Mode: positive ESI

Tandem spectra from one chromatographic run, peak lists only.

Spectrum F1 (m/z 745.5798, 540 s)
137.1080, 7% | 192.9969, 5% | 211.1580, 5% | 249.2251, 6% | 284.2822, 5% | 295.2597, 6% | 301.1269, 5% | 327.1357, 5% | 485.4047, 5% | 487.2984, 6% | 576.0314, 5% | 587.5205, 5% | 597.4075, 5% | 609.4175, 5% | 665.5154, 7% | 714.4709, 7% | 726.4816, 5% | 741.5453, 17% | 741.9305, 9% | 742.5840, 9% | 742.9852, 8% | 743.3683, 12% | 743.4471, 14% | 743.4905, 34% | 743.5549, 36% | 743.6245, 6% | 743.8365, 5% | 745.5751, 100%

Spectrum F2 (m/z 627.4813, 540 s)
95.0844, 8% | 190.9093, 7% | 195.1219, 10% | 215.1358, 10% | 218.1200, 10% | 244.9263, 7% | 245.9454, 9% | 250.9233, 7% | 267.9457, 7% | 279.2769, 6% | 285.9484, 9% | 290.9309, 10% | 345.2263, 7% | 455.9822, 13% | 468.3715, 7% | 478.0037, 16% | 499.2829, 8% | 523.3291, 9% | 542.0134, 11% | 589.5761, 9% | 623.1017, 7% | 624.0355, 100% | 624.4510, 10% | 624.4883, 12% | 625.0475, 14% | 625.3430, 17% | 625.4681, 41% | 627.4830, 60%

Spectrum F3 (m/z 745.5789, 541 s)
85.1026, 3% | 95.0852, 3% | 186.1193, 3% | 195.1494, 5% | 207.1378, 5% | 245.1983, 3% | 249.2296, 3% | 267.1203, 3% | 279.1716, 3% | 280.2402, 6% | 309.2741, 4% | 406.8933, 3% | 443.3277, 4% | 477.8220, 4% | 545.4044, 3% | 659.4606, 3% | 671.9515, 3% | 692.4709, 4% | 724.5676, 3% | 731.5049, 3% | 742.3522, 4% | 742.4555, 5% | 742.5033, 6% | 742.5500, 8% | 743.0095, 5% | 743.4956, 13% | 743.5565, 41% | 745.5760, 100%

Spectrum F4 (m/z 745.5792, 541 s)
79.0628, 3% | 101.0941, 3% | 151.0472, 2% | 187.1504, 3% | 259.1544, 3% | 265.1876, 2% | 289.0396, 3% | 293.1421, 2% | 294.2381, 3% | 297.2814, 3% | 309.2772, 3% | 416.3488, 4% | 479.0703, 2% | 484.3876, 2% | 486.2997, 3% | 559.3728, 5% | 633.3141, 3% | 716.3496, 3% | 741.5472, 5% | 741.8571, 2% | 742.4263, 3% | 742.4747, 3% | 742.5316, 7% | 743.0298, 4% | 743.4825, 9% | 743.5635, 28% | 743.9682, 8% | 745.5817, 100%

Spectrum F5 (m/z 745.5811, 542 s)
119.0828, 2% | 172.1122, 2% | 209.1408, 3% | 215.1291, 2% | 271.2552, 3% | 291.2729, 3% | 306.2192, 3% | 309.2832, 4% | 323.7172, 2% | 330.7033, 4% | 369.2421, 4% | 413.2603, 3% | 496.8292, 2% | 540.6343, 3% | 543.4141, 2% | 564.3385, 3% | 574.5072, 4% | 669.4341, 3% | 726.9680, 3% | 730.4650, 4% | 739.7179, 4% | 741.5779, 4% | 742.4943, 10% | 742.6006, 3% | 743.4996, 10% | 743.5609, 35% | 743.6923, 3% | 745.5808, 100%

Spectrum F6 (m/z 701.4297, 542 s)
165.0892, 7% | 175.1330, 7% | 177.1182, 8% | 217.0969, 10% | 233.1188, 7% | 253.8972, 8% | 283.2636, 14% | 285.1325, 7% | 309.2823, 7% | 325.2709, 8% | 360.1510, 7% | 361.2204, 8% | 401.2294, 14% | 429.2572, 13% | 444.2671, 8% | 540.4592, 12% | 595.5287, 10% | 604.5471, 7% | 626.8362, 9% | 697.5450, 8% | 698.3415, 8% | 698.4410, 12% | 698.5000, 32% | 698.5627, 15% | 698.9990, 11% | 699.4583, 13% | 699.5435, 26% | 701.4305, 100%

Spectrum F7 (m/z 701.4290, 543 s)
87.0445, 7% | 181.1560, 6% | 195.1522, 5% | 205.2058, 7% | 206.1166, 5% | 217.1546, 5% | 233.1717, 5% | 245.1311, 8% | 261.2506, 7% | 265.1018, 7% | 295.2544, 5% | 309.2819, 9% | 310.1978, 6% | 310.2966, 6% | 321.1055, 5% | 327.1980, 5% | 336.6826, 6% | 352.2060, 6% | 443.2607, 10% | 444.2757, 7% | 445.2633, 5% | 550.3124, 6% | 698.4873, 27% | 698.5610, 12% | 698.9961, 15% | 699.4886, 11% | 699.5412, 20% | 701.4269, 100%

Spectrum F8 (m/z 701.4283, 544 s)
135.0782, 9% | 171.1152, 9% | 189.1378, 9% | 199.1194, 10% | 273.0355, 7% | 273.2560, 7% | 279.2347, 7% | 310.2796, 6% | 365.0489, 8% | 378.2421, 9% | 383.1337, 7% | 415.3127, 7% | 417.2287, 9% | 419.3032, 7% | 459.2267, 10% | 497.3761, 11% | 543.3984, 8% | 583.8952, 7% | 649.4332, 8% | 681.1948, 9% | 698.4902, 20% | 698.5428, 11% | 698.9659, 11% | 699.0159, 8% | 699.4110, 8% | 699.4854, 18% | 699.5186, 22% | 701.4344, 100%

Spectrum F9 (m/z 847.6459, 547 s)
131.0891, 7% | 175.1349, 6% | 194.1030, 6% | 233.1782, 6% | 237.1309, 5% | 255.2289, 6% | 262.2021, 7% | 309.1324, 6% | 309.2724, 8% | 510.0372, 6% | 590.3889, 6% | 683.4099, 5% | 760.0027, 5% | 760.9152, 6% | 764.4895, 6% | 776.5320, 5% | 843.5510, 6% | 843.6015, 6% | 844.0394, 13% | 844.4821, 7% | 844.5496, 11% | 844.5917, 8% | 845.0601, 19% | 845.5226, 8% | 845.5759, 8% | 845.6340, 29% | 846.0693, 5% | 847.6495, 100%

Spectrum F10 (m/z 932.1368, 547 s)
101.0970, 14% | 154.0985, 10% | 209.0802, 7% | 261.1537, 9% | 285.0644, 10% | 287.0810, 8% | 309.2708, 19% | 317.0033, 8% | 335.1858, 7% | 350.0498, 7% | 356.8578, 8% | 390.7074, 10% | 586.7286, 9% | 766.9886, 11% | 845.5856, 8% | 852.5630, 8% | 861.3872, 11% | 873.4011, 9% | 874.2550, 8% | 899.2318, 9% | 909.4891, 10% | 909.6175, 8% | 927.6674, 21% | 929.1028, 16% | 930.1024, 10% | 930.2570, 15% | 930.6268, 39% | 932.1423, 100%

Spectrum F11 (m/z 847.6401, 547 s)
149.0950, 4% | 169.1254, 4% | 195.8042, 4% | 217.1014, 4% | 259.0475, 5% | 277.2217, 4% | 289.7048, 4% | 309.2824, 10% | 333.1915, 5% | 527.1796, 5% | 543.0210, 4% | 549.3673, 4% | 555.3196, 4% | 587.2857, 4% | 649.3569, 5% | 690.4683, 5% | 695.9387, 5% | 769.0475, 5% | 817.9028, 4% | 843.5400, 10% | 844.5414, 17% | 844.5903, 6% | 845.0612, 7% | 845.5529, 8% | 845.6215, 16% | 845.8362, 5% | 846.0421, 5% | 847.6481, 100%

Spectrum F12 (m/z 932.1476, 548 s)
132.0746, 15% | 217.1043, 13% | 283.1206, 12% | 301.2643, 15% | 311.2967, 20% | 312.2195, 16% | 325.2706, 11% | 341.1920, 13% | 400.9714, 11% | 454.3471, 12% | 466.3411, 15% | 492.3224, 15% | 595.4778, 18% | 828.5641, 12% | 845.5573, 22% | 848.9048, 12% | 907.4547, 13% | 912.3594, 12% | 928.1260, 13% | 928.2178, 17% | 928.6448, 19% | 928.7030, 17% | 929.6448, 22% | 929.6846, 45% | 930.1789, 25% | 930.5518, 19% | 930.6414, 46% | 932.1440, 100%

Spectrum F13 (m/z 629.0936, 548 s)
95.0850, 8% | 108.0858, 11% | 166.1294, 7% | 175.1301, 9% | 186.1286, 8% | 190.9020, 34% | 233.1724, 7% | 244.1616, 8% | 245.2100, 7% | 253.0036, 7% | 291.8241, 7% | 295.1581, 7% | 307.1830, 7% | 347.2455, 7% | 371.7473, 8% | 383.2579, 8% | 405.3522, 8% | 439.3859, 8% | 576.5189, 7% | 606.0370, 7% | 609.0300, 8% | 625.9016, 11% | 626.4175, 14% | 626.5499, 9% | 626.9191, 9% | 627.4277, 20% | 627.5205, 11% | 629.0949, 100%

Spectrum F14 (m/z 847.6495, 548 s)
108.0861, 8% | 129.0706, 7% | 183.0807, 8% | 191.8982, 8% | 211.0956, 7% | 224.1726, 9% | 307.9583, 8% | 308.2726, 7% | 309.2805, 6% | 335.1498, 7% | 652.8975, 6% | 723.9494, 6% | 759.5066, 9% | 793.4268, 8% | 808.4985, 7% | 839.6091, 7% | 843.5420, 8% | 843.6278, 11% | 844.0527, 9% | 844.5530, 13% | 844.7571, 14% | 845.0536, 10% | 845.4826, 12% | 845.5261, 11% | 845.6273, 30% | 846.0497, 8% | 846.1093, 13% | 847.6501, 100%

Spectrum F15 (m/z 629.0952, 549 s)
81.0307, 12% | 97.1020, 6% | 101.0609, 7% | 117.0928, 9% | 118.0952, 6% | 124.0919, 6% | 137.1044, 6% | 175.0660, 6% | 233.1728, 10% | 301.2530, 6% | 305.8896, 9% | 323.2577, 8% | 342.2624, 5% | 345.2107, 5% | 483.3731, 7% | 564.0022, 7% | 566.0436, 7% | 625.4776, 9% | 625.5411, 9% | 625.6873, 7% | 626.3217, 7% | 626.4139, 12% | 626.4912, 6% | 626.9233, 9% | 627.4271, 19% | 627.4741, 8% | 627.5067, 18% | 629.0930, 100%

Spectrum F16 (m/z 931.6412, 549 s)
185.1170, 11% | 188.1140, 10% | 203.0509, 9% | 273.9452, 7% | 309.2805, 13% | 310.2916, 8% | 321.2380, 9% | 396.9235, 7% | 397.2330, 7% | 474.3108, 6% | 505.3053, 9% | 547.3052, 13% | 667.3407, 7% | 743.3588, 7% | 749.3863, 9% | 775.3848, 7% | 780.5499, 7% | 846.3734, 7% | 846.5373, 8% | 848.0945, 8% | 850.5535, 7% | 867.6172, 8% | 900.5311, 8% | 911.5289, 7% | 912.5234, 8% | 929.6932, 30% | 930.1042, 15% | 931.6434, 100%

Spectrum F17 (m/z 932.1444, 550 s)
99.0886, 8% | 133.0855, 6% | 211.0515, 7% | 256.1543, 6% | 297.0601, 8% | 299.2697, 8% | 311.3029, 7% | 323.2552, 7% | 332.2144, 6% | 353.1960, 8% | 505.3006, 6% | 620.2294, 6% | 724.4186, 6% | 728.5213, 7% | 732.4370, 7% | 764.4567, 12% | 765.5598, 7% | 797.4788, 6% | 848.5519, 6% | 877.2453, 7% | 928.0302, 11% | 928.6322, 10% | 929.5096, 9% | 929.6679, 19% | 929.7120, 10% | 930.1374, 10% | 930.6360, 65% | 932.1420, 100%

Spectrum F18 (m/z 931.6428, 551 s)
117.0869, 7% | 123.0894, 6% | 215.1067, 5% | 215.1436, 6% | 216.1135, 6% | 229.0664, 6% | 255.1544, 5% | 264.1804, 5% | 273.1821, 7% | 283.2649, 5% | 335.1704, 5% | 737.5142, 5% | 816.7863, 5% | 817.0978, 5% | 835.5500, 6% | 845.5516, 7% | 848.0569, 12% | 882.4412, 5% | 899.2390, 5% | 923.4274, 5% | 927.6241, 7% | 927.6879, 10% | 928.6205, 12% | 929.0858, 5% | 929.4567, 8% | 929.5525, 5% | 929.6364, 9% | 931.6447, 100%

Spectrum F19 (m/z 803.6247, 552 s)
125.0052, 3% | 127.0343, 3% | 166.1270, 3% | 233.1923, 3% | 323.2543, 4% | 324.2042, 4% | 325.2760, 4% | 380.2627, 3% | 399.1247, 4% | 443.3298, 4% | 532.3987, 3% | 545.3399, 3% | 632.8936, 3% | 637.5032, 4% | 639.3257, 3% | 640.5424, 3% | 722.4791, 3% | 728.5991, 3% | 731.0311, 3% | 760.2264, 4% | 786.5269, 3% | 793.0003, 3% | 800.0302, 4% | 800.5642, 3% | 801.0356, 3% | 801.5369, 12% | 801.6035, 21% | 803.6212, 100%

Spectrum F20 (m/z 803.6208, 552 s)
95.0864, 5% | 166.1285, 4% | 187.1376, 5% | 217.0783, 4% | 247.0996, 5% | 301.0697, 4% | 319.1963, 4% | 323.2571, 7% | 325.2708, 5% | 349.2001, 5% | 517.2880, 4% | 520.8712, 4% | 579.8460, 5% | 707.4839, 4% | 744.4608, 5% | 776.7039, 4% | 795.8892, 5% | 797.5465, 8% | 799.5141, 6% | 799.5840, 7% | 800.2396, 4% | 800.5211, 4% | 800.8790, 4% | 801.5308, 18% | 801.5969, 31% | 801.8835, 7% | 802.0320, 5% | 803.6229, 100%

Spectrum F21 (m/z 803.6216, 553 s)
101.0955, 5% | 124.0867, 11% | 126.0877, 5% | 133.0851, 4% | 166.1259, 6% | 175.1329, 6% | 284.8269, 5% | 309.2080, 5% | 309.2760, 13% | 311.2943, 10% | 409.3595, 5% | 490.0515, 5% | 524.3741, 5% | 525.3719, 4% | 581.3704, 4% | 633.0408, 4% | 638.4996, 5% | 653.9141, 5% | 683.1169, 4% | 723.4393, 4% | 756.7413, 5% | 799.5749, 6% | 800.0067, 9% | 800.5468, 10% | 801.0493, 7% | 801.5543, 22% | 801.6105, 21% | 803.6160, 100%

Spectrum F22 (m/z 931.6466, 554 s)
124.1232, 13% | 247.0626, 8% | 294.2142, 9% | 309.2636, 11% | 310.2194, 8% | 633.9138, 10% | 660.7109, 8% | 715.0003, 8% | 727.7897, 8% | 737.4814, 8% | 770.9962, 8% | 785.0211, 8% | 817.4152, 8% | 820.6866, 18% | 831.0555, 9% | 845.5675, 10% | 848.0546, 29% | 848.5659, 8% | 849.0556, 10% | 851.0215, 9% | 853.5592, 9% | 927.0989, 9% | 928.5585, 10% | 928.6389, 10% | 929.6693, 22% | 929.7079, 19% | 930.1061, 13% | 931.6435, 100%

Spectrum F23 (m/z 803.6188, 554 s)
101.0994, 3% | 117.0934, 4% | 125.0776, 4% | 174.1241, 6% | 180.1020, 4% | 311.3039, 6% | 476.9937, 4% | 519.3163, 3% | 632.4844, 5% | 656.4284, 4% | 735.5850, 4% | 767.7159, 7% | 776.0199, 4% | 785.5276, 3% | 799.6166, 7% | 799.8588, 4% | 800.0417, 7% | 800.0864, 4% | 800.5349, 5% | 800.6420, 6% | 801.0300, 10% | 801.2689, 4% | 801.3899, 3% | 801.5624, 17% | 801.5955, 17% | 801.9127, 3% | 802.0595, 5% | 803.6254, 100%

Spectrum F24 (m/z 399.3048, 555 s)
115.9634, 4% | 128.9669, 6% | 133.1021, 4% | 137.0605, 5% | 150.9534, 4% | 155.1787, 4% | 156.0928, 4% | 191.9025, 5% | 192.8973, 4% | 199.0698, 9% | 203.1424, 4% | 208.9118, 5% | 209.0841, 5% | 237.1076, 5% | 288.9277, 6% | 327.9877, 5% | 352.3571, 4% | 353.9560, 3% | 354.9781, 3% | 379.3244, 3% | 387.0138, 11% | 388.0164, 4% | 396.4349, 11% | 397.1846, 3% | 397.3447, 19% | 397.4181, 10% | 399.3076, 100%

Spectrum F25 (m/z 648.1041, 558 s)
99.0782, 6% | 153.0866, 7% | 155.0945, 7% | 167.0750, 6% | 260.2421, 6% | 264.2532, 6% | 267.1812, 14% | 281.0506, 8% | 373.2381, 6% | 385.2450, 6% | 422.2339, 7% | 439.2946, 6% | 533.4163, 6% | 576.2587, 6% | 581.3813, 6% | 630.1010, 6% | 644.4269, 7% | 644.9594, 11% | 645.4923, 13% | 645.5354, 6% | 646.0644, 7% | 646.1401, 10% | 646.3328, 6% | 646.4562, 10% | 648.1085, 100%

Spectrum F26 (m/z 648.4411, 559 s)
81.0311, 7% | 85.0200, 9% | 123.0256, 9% | 124.1151, 9% | 139.0758, 9% | 166.1362, 12% | 175.1338, 7% | 179.1488, 11% | 190.9008, 8% | 191.0989, 7% | 195.0945, 7% | 215.0096, 8% | 237.1132, 9% | 247.1631, 12% | 267.1756, 10% | 295.2943, 7% | 319.1543, 8% | 351.2271, 9% | 395.3556, 10% | 474.2970, 9% | 602.0675, 8% | 645.0887, 11% | 645.4704, 17% | 645.9514, 7% | 646.1111, 7% | 646.4926, 11% | 646.5323, 7% | 648.4410, 100%

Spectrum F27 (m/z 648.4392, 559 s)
93.0690, 6% | 108.0869, 10% | 110.1040, 7% | 116.1161, 9% | 135.0764, 8% | 139.0748, 7% | 159.1424, 9% | 163.0019, 7% | 211.0960, 7% | 215.1444, 7% | 247.8226, 9% | 262.1364, 8% | 286.8607, 10% | 292.2241, 7% | 321.2473, 7% | 352.3322, 7% | 409.2662, 7% | 467.8222, 9% | 480.2618, 8% | 489.4218, 7% | 505.3451, 9% | 566.3106, 8% | 567.5325, 8% | 589.4332, 7% | 645.4662, 14% | 646.4698, 32% | 646.7783, 13% | 648.4438, 100%

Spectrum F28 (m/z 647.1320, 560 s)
85.1004, 45% | 146.1076, 48% | 175.1083, 40% | 175.1243, 43% | 212.1136, 47% | 239.2377, 43% | 239.9654, 36% | 241.2528, 52% | 261.0631, 36% | 267.1831, 76% | 283.2575, 66% | 286.0273, 43% | 302.2098, 100% | 306.9949, 40% | 313.1975, 36% | 316.2110, 47% | 361.2365, 40% | 362.9243, 40% | 491.2368, 38% | 581.4067, 45% | 643.3002, 38% | 643.4871, 64% | 643.9507, 55% | 644.0139, 53% | 644.9196, 40% | 645.3060, 40% | 645.4358, 71% | 645.4708, 50%

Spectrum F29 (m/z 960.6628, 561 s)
205.1531, 8% | 277.1037, 8% | 283.2043, 8% | 309.2805, 7% | 351.1780, 8% | 387.2258, 10% | 452.7380, 16% | 541.3682, 8% | 579.4250, 7% | 583.3671, 8% | 611.2878, 8% | 622.4169, 8% | 761.5058, 8% | 768.9744, 9% | 773.5131, 10% | 790.5147, 8% | 793.5970, 10% | 804.5768, 11% | 872.0317, 9% | 872.5346, 9% | 899.7203, 10% | 951.9897, 9% | 956.7084, 10% | 957.4642, 8% | 957.6935, 8% | 958.1749, 8% | 958.6179, 26% | 960.6631, 100%

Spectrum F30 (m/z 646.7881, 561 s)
136.0998, 84% | 137.1055, 58% | 186.1268, 67% | 187.1322, 67% | 195.0987, 62% | 206.1378, 64% | 214.1341, 73% | 233.1147, 53% | 248.1658, 53% | 262.1900, 62% | 273.8539, 71% | 281.1344, 51% | 331.2073, 67% | 332.1939, 53% | 397.2819, 71% | 408.7544, 64% | 429.7805, 49% | 480.9107, 56% | 495.8239, 71% | 583.3666, 78% | 624.4526, 80% | 630.2745, 100% | 643.9081, 67% | 643.9945, 53% | 644.0906, 53% | 644.4268, 67% | 644.4929, 73%

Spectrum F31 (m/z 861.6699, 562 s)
87.0451, 7% | 101.0949, 9% | 103.0778, 10% | 128.0374, 7% | 151.0355, 8% | 157.1198, 7% | 190.8995, 16% | 199.1368, 9% | 233.1679, 10% | 233.2815, 11% | 272.2007, 9% | 339.3201, 12% | 364.2571, 9% | 488.0036, 9% | 559.4337, 8% | 603.9811, 9% | 648.7903, 8% | 693.5108, 9% | 782.0229, 12% | 793.5229, 12% | 823.0674, 10% | 857.5287, 12% | 858.0573, 9% | 858.5924, 13% | 859.0247, 11% | 859.5718, 9% | 859.6442, 28% | 861.6631, 100%

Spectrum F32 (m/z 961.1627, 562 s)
169.1071, 9% | 190.0567, 6% | 288.9361, 7% | 297.0145, 8% | 309.2732, 11% | 311.1052, 10% | 315.1646, 9% | 329.0546, 6% | 362.9920, 7% | 451.2301, 7% | 513.4009, 6% | 533.3900, 6% | 625.0375, 6% | 629.8535, 6% | 683.1094, 6% | 789.0237, 6% | 792.6187, 6% | 837.9321, 6% | 851.5897, 6% | 919.6226, 8% | 956.5500, 11% | 957.6051, 7% | 957.7147, 11% | 957.8881, 9% | 958.4852, 7% | 958.6261, 8% | 959.6410, 15% | 961.1631, 100%

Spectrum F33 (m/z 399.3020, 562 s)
109.0993, 7% | 142.9901, 4% | 168.9778, 6% | 185.1309, 5% | 189.0194, 5% | 201.1632, 4% | 228.9296, 6% | 296.9044, 5% | 303.1201, 5% | 310.3121, 4% | 333.9457, 4% | 379.0018, 5% | 397.2662, 12% | 397.3656, 17% | 399.3078, 100%

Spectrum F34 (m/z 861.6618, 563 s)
87.0416, 6% | 101.1008, 7% | 157.0510, 6% | 208.9179, 7% | 221.1434, 5% | 295.1609, 7% | 309.2795, 8% | 311.2979, 15% | 404.7446, 6% | 419.2336, 6% | 423.1174, 7% | 488.0338, 7% | 623.1011, 6% | 723.5651, 6% | 739.5221, 8% | 782.5164, 8% | 798.2191, 7% | 802.8647, 6% | 803.2345, 9% | 804.2251, 6% | 804.5369, 8% | 825.9503, 7% | 857.6324, 6% | 858.6006, 10% | 859.0693, 8% | 859.5806, 9% | 859.6465, 22% | 861.6664, 100%

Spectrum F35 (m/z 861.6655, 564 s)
117.0906, 7% | 175.1321, 5% | 190.9000, 4% | 247.8238, 4% | 331.2388, 5% | 341.7174, 5% | 367.1774, 4% | 423.8053, 4% | 464.2589, 4% | 558.2543, 4% | 571.3849, 5% | 602.7451, 6% | 663.4196, 4% | 666.3895, 4% | 704.4526, 4% | 718.6241, 4% | 728.5107, 4% | 735.4537, 5% | 795.4480, 4% | 802.8539, 4% | 802.8974, 5% | 803.2379, 4% | 804.4052, 4% | 857.5928, 5% | 858.2582, 6% | 858.7023, 5% | 859.6402, 18% | 861.6620, 100%

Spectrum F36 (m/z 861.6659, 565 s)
162.1334, 5% | 185.1093, 6% | 213.0984, 4% | 327.1858, 4% | 363.2075, 5% | 400.3136, 4% | 434.3004, 5% | 448.3181, 4% | 582.3876, 5% | 719.3243, 4% | 751.0099, 4% | 757.5276, 5% | 778.0576, 4% | 782.0280, 4% | 803.2252, 4% | 803.8875, 5% | 834.0623, 4% | 843.2322, 4% | 849.5505, 4% | 854.5682, 5% | 857.7681, 7% | 858.6129, 6% | 858.7137, 4% | 859.0156, 4% | 859.0744, 6% | 859.5704, 8% | 859.6380, 11% | 861.6591, 100%

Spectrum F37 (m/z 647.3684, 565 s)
87.0434, 11% | 100.0773, 24% | 176.1395, 16% | 182.1266, 14% | 218.0922, 10% | 244.1567, 15% | 255.1194, 13% | 275.9533, 12% | 359.2131, 11% | 361.2296, 20% | 362.2418, 11% | 417.2192, 11% | 431.3268, 16% | 471.3381, 12% | 478.1878, 14% | 506.3252, 11% | 517.5497, 15% | 588.5480, 10% | 592.3059, 14% | 633.3949, 11% | 644.1079, 14% | 644.4138, 14% | 644.4781, 15% | 644.9804, 12% | 645.4720, 23% | 645.5500, 14% | 647.3629, 100%

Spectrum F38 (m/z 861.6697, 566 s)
193.0034, 6% | 217.0993, 8% | 223.1573, 6% | 232.0377, 6% | 233.1372, 8% | 255.2297, 9% | 346.2849, 7% | 359.1357, 6% | 415.3081, 6% | 454.2198, 6% | 567.8903, 7% | 591.0748, 6% | 706.9755, 6% | 779.0331, 6% | 781.5269, 7% | 782.5324, 9% | 803.2090, 6% | 829.5260, 6% | 844.5331, 6% | 846.8282, 8% | 852.1097, 7% | 857.6313, 7% | 857.6996, 6% | 858.5977, 7% | 859.5452, 7% | 859.6486, 15% | 860.0712, 9% | 861.6582, 100%

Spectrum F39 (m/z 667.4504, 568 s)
115.0810, 6% | 117.0895, 7% | 183.0568, 6% | 199.1302, 7% | 227.1274, 6% | 227.1596, 10% | 243.1160, 7% | 243.1589, 5% | 251.1263, 8% | 255.1684, 6% | 317.0663, 6% | 344.2695, 8% | 345.1561, 5% | 413.3873, 6% | 418.2186, 10% | 433.2572, 7% | 505.3524, 6% | 589.0978, 6% | 603.3638, 6% | 654.5071, 6% | 664.4584, 14% | 664.6896, 6% | 665.3032, 7% | 665.4462, 33% | 665.5543, 10% | 667.4556, 100%

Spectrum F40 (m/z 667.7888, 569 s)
89.0729, 21% | 99.1177, 18% | 148.0631, 19% | 207.1354, 15% | 244.1828, 23% | 247.1591, 15% | 264.2763, 15% | 267.1808, 21% | 291.1885, 36% | 301.1962, 22% | 328.0804, 14% | 365.2032, 15% | 429.0727, 15% | 438.2734, 19% | 445.2889, 16% | 540.3352, 16% | 541.2954, 14% | 552.3523, 16% | 630.2217, 17% | 630.6552, 14% | 648.6384, 16% | 657.1202, 17% | 664.4563, 28% | 665.2202, 15% | 665.4450, 61% | 665.6003, 18% | 666.0828, 20% | 667.7828, 100%

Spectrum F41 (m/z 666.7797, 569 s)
109.0993, 51% | 145.0997, 44% | 178.1061, 35% | 211.0933, 33% | 217.1079, 38% | 244.1629, 52% | 269.1391, 41% | 275.0278, 35% | 335.2156, 44% | 336.2851, 41% | 356.0670, 33% | 365.1439, 33% | 383.1386, 40% | 385.3594, 37% | 386.3533, 37% | 387.2309, 38% | 416.1978, 35% | 439.1992, 46% | 445.3189, 68% | 478.0672, 60% | 480.9149, 38% | 489.3150, 48% | 503.2410, 43% | 523.4204, 48% | 525.4271, 35% | 663.4432, 100% | 663.4974, 49% | 663.5414, 35%

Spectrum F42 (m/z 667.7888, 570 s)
97.0578, 6% | 117.0906, 10% | 175.1334, 6% | 179.0980, 7% | 185.1168, 10% | 186.1220, 7% | 311.1370, 7% | 375.2141, 5% | 379.2550, 5% | 382.4184, 6% | 383.2849, 6% | 385.2295, 11% | 388.2556, 5% | 501.1560, 5% | 561.3588, 8% | 602.5022, 5% | 622.0363, 11% | 664.4925, 10% | 665.2877, 6% | 665.4366, 12% | 667.7923, 100%

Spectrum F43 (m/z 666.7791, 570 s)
107.9643, 17% | 175.1334, 31% | 195.1517, 25% | 209.0815, 17% | 243.1652, 16% | 268.1618, 28% | 300.8525, 18% | 341.1494, 17% | 389.2372, 25% | 455.0971, 22% | 469.1781, 19% | 499.3009, 22% | 529.3354, 20% | 569.4792, 19% | 597.5378, 19% | 607.3937, 19% | 607.4207, 17% | 622.3686, 19% | 649.4609, 20% | 660.1249, 17% | 663.4749, 46% | 664.3143, 17% | 664.4108, 40% | 664.4744, 100% | 664.6220, 17% | 664.9467, 22%

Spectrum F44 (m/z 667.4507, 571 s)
117.0849, 10% | 123.0388, 3% | 156.0936, 5% | 157.1045, 5% | 167.0854, 4% | 176.1298, 5% | 193.1040, 4% | 205.0936, 5% | 215.1642, 4% | 285.8494, 4% | 293.2144, 6% | 322.2034, 4% | 327.1462, 4% | 328.0829, 4% | 383.1423, 4% | 384.1443, 5% | 408.2550, 5% | 421.3472, 4% | 473.3166, 4% | 563.3824, 4% | 580.3646, 4% | 653.1362, 5% | 663.9462, 4% | 664.4689, 6% | 665.3970, 5% | 665.4427, 15% | 665.5898, 4% | 667.4526, 100%

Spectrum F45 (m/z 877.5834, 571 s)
169.1975, 14% | 204.0436, 16% | 309.2803, 17% | 314.1051, 14% | 325.9369, 24% | 333.2053, 20% | 351.2121, 14% | 379.2082, 100% | 380.2138, 12% | 390.2804, 12% | 398.2938, 11% | 447.2894, 14% | 571.4545, 14% | 574.4387, 11% | 599.4272, 18% | 654.9484, 11% | 677.0447, 14% | 787.5378, 11% | 792.8844, 12% | 793.9870, 16% | 823.2353, 14% | 860.5691, 19% | 874.0059, 11% | 874.0851, 26% | 874.2108, 12% | 875.7017, 22% | 875.8958, 24% | 876.0522, 13%

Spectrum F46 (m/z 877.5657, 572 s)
117.0892, 10% | 123.0472, 6% | 217.1116, 5% | 227.1289, 5% | 264.1674, 6% | 273.1706, 5% | 316.1816, 5% | 351.2174, 8% | 365.1924, 6% | 379.2085, 46% | 380.1977, 5% | 505.3388, 8% | 516.8100, 5% | 535.3196, 10% | 633.4930, 5% | 658.4583, 5% | 707.4227, 6% | 707.4843, 5% | 795.0102, 5% | 817.2178, 5% | 820.0885, 5% | 822.6038, 5% | 842.5248, 7% | 859.5333, 6% | 873.6580, 5% | 874.5769, 7% | 875.6313, 8% | 877.5612, 100%

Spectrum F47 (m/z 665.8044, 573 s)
117.0913, 57% | 243.2061, 49% | 244.1604, 49% | 266.8404, 53% | 271.1812, 62% | 273.1826, 62% | 281.2339, 72% | 363.2427, 53% | 367.7755, 53% | 369.3388, 45% | 383.1523, 98% | 400.3506, 45% | 408.3046, 77% | 409.7570, 45% | 414.3799, 81% | 445.3180, 43% | 453.0454, 57% | 453.2998, 53% | 467.2990, 55% | 470.8035, 45% | 488.3275, 60% | 584.8801, 57% | 662.1076, 57% | 662.4220, 62% | 663.4691, 81% | 663.4910, 100% | 663.9987, 68%

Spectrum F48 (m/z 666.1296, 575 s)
175.1080, 25% | 211.1152, 29% | 236.9327, 25% | 247.8309, 25% | 293.2232, 27% | 313.1892, 25% | 319.2138, 26% | 331.0966, 23% | 355.0913, 31% | 372.2418, 22% | 383.1382, 37% | 414.3914, 27% | 438.2803, 23% | 447.2957, 28% | 495.2592, 32% | 496.2747, 33% | 583.3853, 26% | 608.3947, 24% | 661.7352, 25% | 662.4097, 22% | 662.4755, 29% | 662.9432, 34% | 663.4559, 71% | 663.4911, 100% | 663.5569, 39% | 663.6085, 28% | 664.4097, 25% | 664.4741, 32%

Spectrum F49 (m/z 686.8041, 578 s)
166.1271, 14% | 175.1350, 12% | 208.9128, 16% | 217.1029, 9% | 218.1993, 10% | 222.1362, 11% | 233.9821, 10% | 263.0374, 11% | 285.8103, 19% | 291.1032, 10% | 349.1907, 10% | 373.1701, 11% | 384.7424, 10% | 460.4023, 14% | 570.3684, 13% | 616.3198, 10% | 667.4531, 10% | 667.7844, 11% | 668.7934, 13% | 683.4793, 54% | 683.9876, 33% | 684.4768, 22% | 684.5422, 14% | 684.7676, 11% | 685.1541, 23% | 685.2495, 10% | 686.7994, 100%

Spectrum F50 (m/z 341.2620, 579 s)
124.0775, 100% | 125.0574, 89% | 160.9728, 74% | 172.0091, 70% | 172.1245, 74% | 265.1442, 63% | 280.2383, 63% | 281.1368, 74% | 282.2940, 93% | 293.9859, 67% | 294.1870, 85% | 297.0746, 89% | 298.0603, 93% | 298.9528, 74% | 339.1046, 78% | 339.1945, 81% | 339.2394, 74% | 339.3615, 93%

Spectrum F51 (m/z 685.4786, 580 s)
80.9492, 31% | 87.0432, 19% | 123.0398, 19% | 135.0024, 20% | 166.1266, 17% | 241.1700, 22% | 286.1966, 17% | 353.2577, 21% | 401.2477, 19% | 403.2495, 45% | 404.2561, 23% | 411.3536, 19% | 426.9912, 20% | 456.2262, 17% | 464.1518, 23% | 487.3305, 18% | 515.3649, 17% | 583.3879, 20% | 653.0881, 19% | 663.5172, 22% | 668.4786, 23% | 681.8002, 17% | 682.4548, 28% | 682.9874, 19% | 683.4251, 28% | 683.4747, 100% | 683.5432, 23% | 683.5850, 28%
